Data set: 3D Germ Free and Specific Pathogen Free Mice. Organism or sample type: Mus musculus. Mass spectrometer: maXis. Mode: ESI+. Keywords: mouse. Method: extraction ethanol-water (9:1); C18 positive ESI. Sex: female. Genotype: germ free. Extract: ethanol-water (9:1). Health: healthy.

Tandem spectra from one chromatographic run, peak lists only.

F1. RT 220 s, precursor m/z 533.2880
480.270	100
136.079	31
129.108	30
120.083	30
234.143	28
462.266	26
183.123	25
187.150	25
335.239	24
271.138	23
428.195	23
126.023	22
116.086	21
400.213	21
424.175	21
132.099	20
242.989	20
336.236	20
496.274	20
390.208	20
479.269	20
217.119	19

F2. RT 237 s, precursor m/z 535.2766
480.275	100
462.258	76
520.260	57
502.255	56
148.006	56
461.259	51
460.253	49
335.236	35
478.260	34
353.246	33
481.280	33
479.264	29
355.262	25
463.269	21
279.168	20
327.203	20
503.265	20
126.026	19
484.245	19
201.125	18
395.255	18
244.167	17

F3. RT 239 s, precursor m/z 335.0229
255.066	100
137.027	28
199.080	25
227.071	23
323.210	15
171.087	14
256.069	14
181.067	13
147.066	13
237.168	12
166.090	12
107.051	12
128.065	12
152.017	12
199.956	12
299.221	12
78.892	11
105.072	11
129.084	11
120.080	11
201.085	11
98.987	11

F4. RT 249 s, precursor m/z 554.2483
554.246	100
536.230	25
120.082	22
538.235	17
159.093	15
518.248	15
520.270	15
285.166	12
148.003	12
230.146	12
537.238	12
295.209	12
520.303	11
427.128	11
199.112	11
314.144	11
538.269	11
504.251	11
527.784	11
150.002	11
344.148	11
451.195	11

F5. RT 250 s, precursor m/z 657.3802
215.140	100
187.144	44
493.772	36
329.229	27
494.771	19
86.099	16
573.206	16
538.274	16
620.359	15
550.306	14
462.264	13
572.240	13
573.239	12
551.308	12
431.197	12
472.775	12
197.121	12
215.169	11
445.240	11
580.693	11
582.980	11
339.694	11

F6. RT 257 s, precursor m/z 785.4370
480.278	100
538.279	69
481.279	34
498.284	33
516.301	25
539.285	22
482.287	19
462.266	16
540.284	15
499.289	14
538.352	14
463.275	14
532.314	12
515.285	11
481.373	11
510.283	9
517.300	8
514.295	8
534.331	8
447.260	8
476.244	8
479.259	8

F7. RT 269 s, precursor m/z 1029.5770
496.274	100
480.279	66
514.279	41
498.284	41
497.274	38
479.264	21
478.262	17
460.252	15
499.276	13
462.274	12
513.258	12
516.298	12
463.270	10
520.279	10
481.285	10
515.282	9
187.184	9
450.275	9
482.314	8
353.246	8
591.318	8
314.173	8

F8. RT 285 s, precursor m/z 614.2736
462.267	100
337.251	43
554.243	22
481.282	22
463.272	20
133.063	17
480.280	17
574.216	15
572.219	15
379.212	14
556.246	14
383.275	14
516.175	14
363.238	13
319.245	13
555.246	13
398.750	12
280.175	12
570.217	12
536.196	11
147.046	11
286.007	10

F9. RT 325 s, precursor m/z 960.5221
441.371	100
423.362	96
163.062	38
442.376	31
424.361	30
145.050	29
315.267	23
159.028	22
217.190	22
325.109	22
599.385	21
501.138	20
219.179	16
455.343	16
149.134	16
221.191	15
339.089	15
635.412	14
600.394	14
303.072	13
313.254	13
203.184	13

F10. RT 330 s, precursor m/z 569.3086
471.342	100
453.329	84
489.353	70
472.352	46
454.338	24
452.868	20
469.324	19
495.295	18
250.775	17
86.955	15
187.148	15
560.290	15
351.246	14
382.249	14
256.220	14
154.073	13
312.135	13
314.178	13
383.085	13
534.223	13
481.089	13
288.839	13

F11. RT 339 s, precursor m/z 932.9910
129.054	100
867.501	97
414.216	94
259.119	85
753.046	85
440.117	83
194.150	82
328.240	82
500.307	82
460.908	80
252.061	79
922.516	77
931.307	76
219.141	75
738.346	75
880.017	75
159.083	72
642.617	72
662.998	72
713.284	72
261.097	70
635.156	70

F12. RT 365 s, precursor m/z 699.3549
699.356	100
333.185	12
80.060	9
353.266	9
474.279	9
144.082	8
266.888	8
367.166	8
432.212	8
273.202	8
416.797	8
84.086	8
95.091	8
184.074	8
274.172	8
492.936	7
149.137	7
262.226	7
294.983	7
86.102	7
155.024	7
275.104	7

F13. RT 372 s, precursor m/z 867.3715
453.167	100
454.171	20
455.173	16
437.191	14
453.266	10
455.230	10
700.405	8
454.232	7
453.225	7
132.077	6
516.880	6
501.326	6
572.430	6
662.287	5
431.192	5
642.813	5
86.101	5
538.210	5
442.509	5
456.173	5
337.243	5
599.329	5

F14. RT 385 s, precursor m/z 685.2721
685.272	100
349.005	68
531.265	36
330.998	32
337.274	27
350.002	25
195.004	23
338.278	22
269.044	19
305.203	18
437.194	17
183.068	16
345.197	16
512.308	16
220.031	15
265.254	15
444.926	15
593.231	15
246.232	15
343.238	15
115.842	14
124.083	14

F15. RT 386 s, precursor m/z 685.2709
349.005	100
685.273	78
337.272	53
195.006	32
176.993	32
269.038	31
256.959	27
611.244	26
338.277	25
330.997	24
160.097	18
262.146	17
668.270	16
145.056	16
335.221	16
532.268	16
192.095	15
135.126	15
197.005	15
531.224	15
104.113	15
177.109	14

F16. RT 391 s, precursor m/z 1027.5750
526.290	100
544.336	74
385.273	64
502.289	59
184.076	57
361.272	54
386.275	37
545.336	32
524.268	32
567.321	27
362.276	26
482.324	26
527.292	26
548.263	24
523.347	23
520.339	22
546.339	19
1025.690	19
567.366	18
503.339	17
590.328	17
504.302	16

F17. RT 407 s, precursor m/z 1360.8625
454.288	100
907.572	45
496.341	36
455.297	28
908.569	22
992.656	13
909.592	12
455.340	12
434.725	11
454.393	11
305.099	10
1013.642	10
366.150	10
994.696	9
1015.636	9
908.619	9
510.357	9
315.279	8
454.353	8
367.151	8
455.092	8
453.148	8

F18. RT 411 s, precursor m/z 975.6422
496.339	100
497.343	37
518.320	16
519.323	7
498.342	6
104.111	6
184.079	5
496.239	4
522.354	3
459.257	3
428.250	3
518.402	3
499.356	3
632.258	3
448.758	3
408.330	3
803.205	3
541.369	3
595.399	3
106.889	3
497.887	3
480.255	3

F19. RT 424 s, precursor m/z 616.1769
616.174	100
557.165	29
317.205	26
315.192	23
322.267	22
319.230	22
459.247	22
477.324	20
614.183	17
104.112	17
286.029	16
349.111	16
337.123	15
140.072	15
349.228	15
184.073	15
211.945	15
558.166	15
132.100	14
363.212	14
496.150	14
195.966	14

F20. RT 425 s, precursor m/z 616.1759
616.174	100
557.160	30
322.269	18
558.172	14
322.213	12
318.205	12
305.088	10
459.231	10
180.108	10
554.139	10
405.011	9
137.155	9
245.091	9
159.092	9
560.432	9
345.240	9
343.234	8
200.139	8
333.203	8
306.218	8
275.233	8
303.275	8

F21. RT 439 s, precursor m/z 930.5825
341.303	100
337.272	39
338.279	25
482.318	18
338.347	12
583.369	12
483.329	11
257.159	11
342.204	11
160.032	10
474.267	10
342.362	9
524.371	9
339.290	9
501.585	9
267.191	9
556.346	9
599.306	9
317.220	9
341.253	9
571.285	9
341.370	9

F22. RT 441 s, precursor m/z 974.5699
526.313	100
524.371	60
341.305	51
527.312	40
508.302	34
421.270	32
184.075	31
525.377	28
509.305	19
106.054	16
342.307	16
354.301	11
528.310	9
548.298	9
343.308	9
528.346	8
526.381	8
95.015	7
262.065	6
56.054	6
336.808	6
546.364	6

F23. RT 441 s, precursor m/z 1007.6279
482.324	100
341.305	63
342.310	29
524.370	24
483.325	20
526.311	19
464.310	19
421.274	12
184.071	10
347.189	9
343.311	9
480.300	9
549.302	8
467.262	8
525.366	7
462.286	7
464.362	7
461.197	7
457.435	7
109.103	6
229.287	6
269.182	6

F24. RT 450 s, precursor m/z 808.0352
546.351	100
547.354	30
548.349	18
524.369	16
104.110	15
665.595	10
184.078	10
361.271	9
805.526	7
545.846	6
543.338	6
546.013	6
806.026	5
544.904	5
374.189	5
487.278	5
171.102	5
418.739	5
508.311	5
506.350	5
776.662	5
341.315	5

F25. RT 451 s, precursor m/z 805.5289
546.351	100
547.360	40
487.277	19
104.111	18
184.078	17
548.357	15
667.590	11
525.370	10
199.153	9
407.250	8
547.133	8
249.282	7
547.454	7
550.519	7
652.552	7
433.287	7
505.165	7
421.028	7
482.322	7
547.729	7
805.527	7
195.115	7

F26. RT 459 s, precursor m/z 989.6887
524.371	100
525.371	22
546.354	17
511.287	16
522.347	15
467.334	14
510.394	13
283.275	13
526.391	12
395.249	12
504.321	11
533.708	11
525.277	11
505.306	10
782.389	10
548.350	10
896.300	10
407.286	9
664.349	9
445.252	9
104.111	9
544.977	9

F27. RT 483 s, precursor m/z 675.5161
321.241	100
377.265	39
322.241	20
378.269	11
319.256	10
298.840	8
319.229	7
318.276	6
87.052	6
427.695	6
396.278	6
397.230	6
72.927	6
178.129	6
202.042	6
331.214	6
407.175	6
407.311	5
302.228	5
351.212	5
363.271	5
207.209	5

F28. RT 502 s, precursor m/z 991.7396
496.377	100
497.379	63
494.361	42
453.335	18
454.337	17
495.371	15
478.369	14
498.378	14
518.364	14
355.353	13
541.348	13
453.923	13
142.031	13
359.962	13
367.319	13
552.326	13
539.627	12
473.237	12
495.836	12
251.919	12
527.281	11
520.235	11

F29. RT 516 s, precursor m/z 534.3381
534.337	100
422.215	38
423.217	14
478.282	12
222.110	10
398.191	8
170.090	8
237.143	7
337.261	7
322.917	7
179.143	7
510.855	7
125.006	6
210.137	6
401.929	6
140.070	6
233.014	6
328.227	6
363.160	6
350.237	6
184.075	5
265.270	5

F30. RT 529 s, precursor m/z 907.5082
337.274	100
338.275	31
808.598	17
184.076	17
809.577	16
339.276	12
334.060	10
377.287	10
211.037	10
306.998	9
631.144	9
459.960	9
165.177	9
497.255	9
629.482	9
369.364	8
104.108	8
417.178	8
535.285	8
612.437	8
146.989	8
581.353	8

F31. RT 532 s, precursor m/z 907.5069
337.274	100
305.982	32
338.274	26
339.281	18
537.344	16
473.272	13
263.244	12
87.052	10
625.514	10
310.200	9
351.303	9
254.272	9
604.402	9
349.290	9
475.287	9
245.222	8
389.709	8
388.298	8
451.331	8
810.733	8
300.905	8
393.249	8

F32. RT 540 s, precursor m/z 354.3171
184.075	100
148.087	18
264.271	15
121.106	12
77.049	12
86.103	12
124.041	12
125.000	11
159.082	11
315.272	11
97.060	11
123.122	11
186.084	11
155.106	11
95.089	10
117.078	10
124.088	10
129.057	10
109.070	9
256.260	9
259.212	9
98.987	9

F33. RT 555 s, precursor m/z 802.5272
184.076	100
480.276	75
462.268	39
126.027	29
337.255	29
481.290	27
355.260	25
463.271	25
450.260	22
119.089	20
305.244	20
175.153	18
184.105	16
135.119	13
161.143	12
232.138	12
371.261	11
153.108	11
225.174	11
489.310	11
332.187	11
359.163	10

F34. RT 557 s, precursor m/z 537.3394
537.337	100
535.321	45
425.209	38
296.151	28
213.076	20
193.053	19
195.067	19
236.134	18
254.140	18
423.198	18
183.200	17
165.055	16
300.291	16
477.322	16
397.366	16
104.115	15
66.058	14
279.195	14
448.215	13
81.039	13
375.976	13
256.044	12

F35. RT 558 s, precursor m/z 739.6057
381.296	100
184.075	41
603.531	17
383.214	17
382.298	15
471.229	14
419.370	13
185.075	13
282.296	11
384.874	10
558.491	10
366.333	10
470.185	10
273.150	10
126.048	9
321.148	9
337.203	9
380.418	9
390.180	9
505.474	9
395.266	9
597.433	9

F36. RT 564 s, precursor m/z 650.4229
650.425	100
568.415	58
590.404	55
456.293	33
569.423	28
478.277	25
591.407	21
396.277	20
438.276	17
647.446	16
307.099	16
373.269	15
326.160	15
570.420	14
133.027	14
151.097	14
438.303	14
647.588	13
408.253	12
157.116	12
454.236	12
177.130	12

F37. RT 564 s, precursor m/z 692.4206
184.073	100
692.420	98
108.090	50
549.442	50
241.137	48
115.079	43
690.385	43
204.161	40
321.180	39
198.041	38
414.398	37
219.174	36
287.038	36
185.071	36
549.493	35
217.206	35
125.002	34
247.112	34
310.245	34
323.139	34
305.224	33
344.145	33

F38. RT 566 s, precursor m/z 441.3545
441.354	100
328.198	17
95.091	13
163.117	13
184.078	12
125.100	11
219.215	10
298.255	10
367.228	10
201.113	9
379.340	9
91.060	9
215.187	9
295.150	9
215.099	8
193.121	8
320.187	8
332.076	8
385.293	8
265.118	8
315.318	8
284.173	8

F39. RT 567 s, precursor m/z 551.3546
551.355	100
185.082	63
297.203	22
439.227	19
236.165	18
267.084	18
167.086	17
411.376	17
549.340	16
440.229	14
169.078	14
214.843	14
250.140	13
251.096	13
85.112	13
223.215	12
222.082	12
235.240	12
244.149	12
197.083	11
163.152	11
189.090	11

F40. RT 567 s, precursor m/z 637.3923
211.099	100
637.394	59
212.102	38
251.097	32
271.113	30
635.374	24
575.343	22
334.163	16
338.109	15
165.093	14
467.262	13
107.051	13
378.172	13
264.266	13
321.180	13
298.328	12
635.236	12
577.362	12
224.021	12
176.200	11
202.109	11
210.085	11

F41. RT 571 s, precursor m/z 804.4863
184.075	100
804.486	30
385.274	11
625.518	11
185.078	8
146.984	8
283.994	7
748.469	7
353.212	6
801.679	6
665.581	6
90.954	6
579.346	6
685.433	5
757.667	5
405.337	5
666.592	5
663.591	5
263.202	5
415.341	5
520.267	5
743.957	5

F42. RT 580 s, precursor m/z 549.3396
183.067	100
549.334	71
376.188	60
165.058	52
490.315	52
489.317	41
317.171	35
546.374	34
437.215	27
137.064	24
547.387	21
265.075	20
377.195	19
391.371	19
434.261	19
237.146	19
378.199	18
209.088	16
505.334	16
541.966	15
225.078	15
88.062	15

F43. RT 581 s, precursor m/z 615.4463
615.443	100
613.544	15
311.299	12
205.122	7
139.038	7
187.151	7
415.415	7
397.388	7
409.231	7
349.182	7
138.063	7
381.190	6
607.519	6
135.117	6
220.170	6
310.319	6
318.294	6
329.152	6
544.533	6
147.122	6
149.086	6
291.236	6

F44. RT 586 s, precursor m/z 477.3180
477.321	100
365.190	25
153.059	17
475.367	11
249.185	9
253.065	9
154.061	8
145.070	8
83.087	8
193.044	8
95.087	7
167.958	7
148.056	7
407.323	7
432.323	7
263.128	7
313.179	7
368.219	7
149.059	7
243.209	7
251.049	7
215.112	7

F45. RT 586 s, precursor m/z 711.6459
367.314	100
332.183	27
345.213	26
389.212	21
279.152	19
366.194	17
445.272	16
537.385	16
346.221	15
368.320	14
333.185	13
306.161	13
709.554	13
205.094	13
421.297	13
374.228	12
280.154	12
346.157	12
360.150	12
408.206	12
197.077	11
459.308	11

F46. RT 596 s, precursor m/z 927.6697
537.395	100
538.397	46
337.272	15
539.395	14
413.267	7
540.390	4
338.276	4
414.267	3

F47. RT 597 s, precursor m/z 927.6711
537.396	100
538.397	40
337.273	14
413.268	10
539.399	9
339.281	5
473.259	4
243.879	4
379.786	4
473.215	4
537.507	3
540.396	3
462.445	3
414.278	3
542.355	3
414.328	3
538.293	3
417.325	3
492.283	3
537.617	3
234.123	3
388.254	3

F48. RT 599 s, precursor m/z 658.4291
658.429	100
655.463	25
292.156	23
577.454	19
656.459	17
599.432	15
246.144	14
600.437	13
424.265	13
598.416	13
413.267	12
486.273	11
285.095	11
465.333	11
596.442	11
162.133	10
546.306	10
415.292	9
511.035	9
249.088	8
251.093	8
488.326	8

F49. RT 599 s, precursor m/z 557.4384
557.436	100
386.228	19
445.294	19
555.411	16
205.108	11
167.111	10
446.272	10
107.051	10
234.107	10
227.143	9
443.287	9
121.103	9
192.111	9
271.180	9
343.212	9
201.127	9
446.244	9
96.054	9
163.113	8
166.100	8
235.118	8
336.149	8

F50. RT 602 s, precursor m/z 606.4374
434.288	100
276.160	99
322.166	93
606.438	88
258.151	87
336.181	73
259.154	41
337.185	39
235.134	25
382.181	24
277.162	24
263.167	21
295.165	21
217.125	20
234.148	19
323.172	19
364.170	19
177.087	18
245.120	16
436.305	16
177.135	15
294.165	15

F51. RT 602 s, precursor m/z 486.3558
486.355	100
262.106	23
153.081	20
443.389	20
256.264	19
483.348	19
443.322	18
263.242	18
371.197	17
121.106	17
197.162	17
377.342	17
151.098	17
247.122	16
341.304	16
149.062	15
207.155	15
242.178	15
283.329	15
310.705	15
313.363	15
325.025	15

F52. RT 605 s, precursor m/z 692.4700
692.468	100
632.449	47
633.456	35
689.512	32
690.526	27
610.472	24
450.271	24
498.344	23
580.355	22
211.057	20
689.598	19
520.317	18
284.155	16
521.323	14
285.153	13
212.069	13
386.215	11
289.218	11
476.328	11
98.109	11
241.167	11
98.993	11

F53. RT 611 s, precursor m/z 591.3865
591.385	100
479.262	38
193.051	24
211.062	19
229.072	18
165.055	14
419.241	14
589.409	11
149.064	10
285.132	10
531.363	9
213.081	8
480.269	7
213.125	7
122.112	7
184.070	6
247.237	6
543.432	6
255.123	6
207.099	6
421.245	6
293.168	6

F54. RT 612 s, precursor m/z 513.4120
513.411	100
511.462	5
511.375	4
126.025	3
511.430	3
98.987	3
229.234	3
336.186	3
209.081	3
285.072	3
293.163	3
88.905	3
205.108	3
249.110	3
331.211	3
263.173	3
511.343	3
337.302	3
353.149	3
231.088	2
311.276	2
181.161	2

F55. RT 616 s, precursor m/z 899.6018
899.600	100
219.174	36
220.178	25
329.151	23
213.095	19
168.115	18
364.160	17
573.481	16
681.422	16
271.130	16
377.156	16
166.102	15
756.563	15
521.291	14
483.296	14
536.348	14
103.080	14
217.807	14
287.159	14
696.349	14
140.083	14
521.336	14

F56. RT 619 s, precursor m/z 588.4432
213.077	100
211.057	46
479.263	44
177.090	41
193.123	34
309.204	32
167.070	22
214.093	20
165.054	20
149.065	19
195.065	18
441.320	17
469.350	16
207.138	16
178.088	16
531.359	15
532.374	13
337.234	12
193.046	11
256.127	11
121.071	11
269.137	11

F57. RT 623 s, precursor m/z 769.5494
334.168	100
408.243	71
352.178	66
627.536	50
712.481	44
306.168	42
350.155	42
111.099	31
184.077	29
316.159	27
164.011	27
766.539	26
332.151	26
409.252	26
288.151	25
341.302	24
714.501	24
491.357	23
335.173	23
513.289	22
139.119	21
725.495	21

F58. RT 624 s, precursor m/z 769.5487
352.175	100
334.164	92
408.236	55
184.081	55
627.534	31
389.210	30
120.968	29
306.174	28
288.160	26
714.493	25
629.546	23
335.173	23
628.520	23
362.152	20
393.947	20
409.237	20
628.553	20
353.183	20
242.156	20
172.092	19
280.206	19
325.168	19

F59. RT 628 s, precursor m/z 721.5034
685.435	100
607.389	61
551.332	55
495.274	43
663.456	42
719.485	33
664.459	27
142.942	27
608.392	26
552.329	23
164.921	22
184.074	21
264.840	19
282.275	19
521.463	16
580.531	16
717.509	16
297.144	16
95.090	15
294.815	15
328.938	15
719.607	14

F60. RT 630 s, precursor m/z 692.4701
689.480	100
692.468	71
688.465	40
632.446	31
251.089	28
629.449	25
690.478	24
262.144	22
633.447	19
520.325	19
610.464	18
611.479	18
164.924	15
284.142	14
688.946	13
308.152	12
263.141	12
577.359	12
109.078	11
251.121	11
335.293	11
391.205	10

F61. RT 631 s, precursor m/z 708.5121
551.326	100
607.392	81
663.453	71
495.265	43
608.393	32
664.454	27
552.334	21
706.486	16
665.452	10
609.401	9
496.268	8
705.453	5
345.173	5
554.345	5
306.135	5
439.202	5
164.926	4
646.451	4
551.155	4
706.590	4
194.117	4
666.464	4

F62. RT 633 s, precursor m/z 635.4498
264.267	100
635.451	86
633.431	53
265.273	25
250.252	21
521.306	21
522.305	21
505.302	18
264.298	16
523.323	15
297.063	14
202.113	14
631.106	12
514.471	12
632.870	12
417.870	11
578.822	11
522.273	11
253.152	11
446.349	11
618.601	11
216.144	11

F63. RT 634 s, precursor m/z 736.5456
184.076	100
734.521	28
164.925	25
551.333	25
224.087	21
313.370	19
527.347	18
268.138	18
607.388	17
265.142	17
553.094	17
300.310	17
185.081	16
457.248	16
207.100	16
284.117	16
270.151	15
365.198	15
446.266	15
158.913	15
394.133	15
621.173	15
